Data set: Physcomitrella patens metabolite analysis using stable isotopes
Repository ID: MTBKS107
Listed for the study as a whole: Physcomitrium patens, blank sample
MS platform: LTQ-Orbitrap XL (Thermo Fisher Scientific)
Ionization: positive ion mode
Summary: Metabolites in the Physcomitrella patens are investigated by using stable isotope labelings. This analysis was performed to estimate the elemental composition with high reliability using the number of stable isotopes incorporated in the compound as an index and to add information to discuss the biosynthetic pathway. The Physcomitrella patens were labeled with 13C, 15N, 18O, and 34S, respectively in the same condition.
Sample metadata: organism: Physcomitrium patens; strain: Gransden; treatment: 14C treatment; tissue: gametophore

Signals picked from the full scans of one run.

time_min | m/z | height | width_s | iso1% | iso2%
18.17 | 465.171 | 4.1e5 | 16 | - | -
18.17 | 283.081 | 4.1e5 | 16 | - | -
18.17 | 325.203 | 3.9e5 | 12 | - | -
18.17 | 393.221 | 3.5e5 | 21 | - | -
18.17 | 391.191 | 3.1e5 | 13 | - | -
18.17 | 390.187 | 2.9e5 | 13 | - | -
18.17 | 326.207 | 2.7e5 | 10 | - | -
18.17 | 284.085 | 2.3e5 | 16 | - | -
18.17 | 392.194 | 2.3e5 | 13 | - | -
18.17 | 394.225 | 2.1e5 | 19 | - | -
18.17 | 149.051 | 1.6e5 | 15 | - | -
18.17 | 327.210 | 1.5e5 | 10 | - | -
18.17 | 393.197 | 1.5e5 | 8 | - | -
18.21 | 265.112 | 7.0e5 | 8 | 13 | -
18.21 | 466.174 | 2.6e5 | 18 | - | -
18.21 | 396.176 | 1.8e5 | 24 | 48 | -
18.24 | 164.042 | 4.6e5 | 28 | 16 | -
18.24 | 515.131 | 3.4e5 | 16 | - | -
18.24 | 517.137 | 1.7e5 | 18 | - | -
18.24 | 532.138 | 1.5e5 | 31 | - | -
18.28 | 262.184 | 7.2e5 | 10 | - | -
18.28 | 261.181 | 5.7e5 | 10 | - | -
18.28 | 263.188 | 5.1e5 | 10 | - | -
18.28 | 295.104 | 5.0e5 | 8 | 17 | -
18.28 | 214.655 | 2.7e5 | 10 | - | -
18.28 | 264.191 | 2.6e5 | 10 | - | -
18.28 | 151.039 | 2.3e5 | 14 | - | -
18.28 | 215.156 | 1.4e5 | 10 | - | -
18.31 | 514.127 | 3.9e5 | 16 | - | -
18.31 | 550.168 | 3.5e5 | 16 | - | -
18.31 | 548.161 | 2.9e5 | 16 | - | -
18.31 | 513.124 | 2.9e5 | 16 | - | -
18.31 | 516.134 | 2.7e5 | 16 | - | -
18.31 | 551.171 | 2.4e5 | 16 | - | -
18.31 | 552.175 | 1.6e5 | 16 | 57 | -
18.34 | 549.165 | 3.9e5 | 16 | - | -
18.34 | 387.092 | 3.4e5 | 16 | - | -
18.34 | 377.641 | 2.4e5 | 12 | 67 | -
18.34 | 388.096 | 2.3e5 | 14 | - | -
18.34 | 394.644 | 1.8e5 | 13 | 73 | -
